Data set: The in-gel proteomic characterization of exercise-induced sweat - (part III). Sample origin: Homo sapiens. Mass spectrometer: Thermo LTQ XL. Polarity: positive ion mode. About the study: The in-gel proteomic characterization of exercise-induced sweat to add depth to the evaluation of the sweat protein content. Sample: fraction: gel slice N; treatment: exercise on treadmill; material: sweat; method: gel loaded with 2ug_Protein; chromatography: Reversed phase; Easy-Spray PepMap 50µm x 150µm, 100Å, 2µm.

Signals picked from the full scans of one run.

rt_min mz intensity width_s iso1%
11.26 784.942 1.5e5 280 13
11.26 562.896 1.5e5 287 -
11.26 675.905 1.5e5 295 -
11.26 828.878 1.1e5 265 73
11.26 556.957 8.3e4 272 -
11.26 789.897 6.7e4 287 -
11.26 827.894 6.3e4 265 -
11.26 832.849 5.3e4 190 -
11.26 834.846 4.8e4 295 -
11.26 794.852 3.7e4 287 -
11.26 682.842 3.6e4 144 -
11.26 617.907 3.5e4 265 -
11.26 1062.811 3.4e4 160 -
11.26 698.871 3.4e4 257 16
11.26 983.857 2.9e4 167 -
11.26 872.843 2.6e4 265 -
11.26 576.963 2.5e4 272 -
11.26 1097.847 2.4e4 220 -
11.26 850.860 2.3e4 257 56
11.26 985.852 2.2e4 250 -
11.26 847.900 2.0e4 280 -
11.39 928.832 1.5e5 272 19
11.39 1193.831 5.8e4 243 28
11.39 1041.841 5.2e4 114 -
11.39 657.900 4.4e4 317 -
11.39 927.844 4.2e4 235 -
11.39 1198.786 4.1e4 114 26
11.39 671.936 4.1e4 272 -
11.39 1064.807 3.6e4 113 38
11.39 1102.801 3.4e4 182 -
11.39 1114.875 2.4e4 106 -
11.39 1094.888 2.4e4 114 -
11.39 1121.827 2.3e4 129 -
11.39 1116.870 2.3e4 144 -
11.51 1324.850 1.3e5 99 22
11.51 1054.896 1.0e5 159 -
11.51 811.879 8.2e4 295 -
11.51 526.880 6.6e4 295 -
11.51 692.931 5.2e4 295 -
11.51 1334.760 5.0e4 98 35
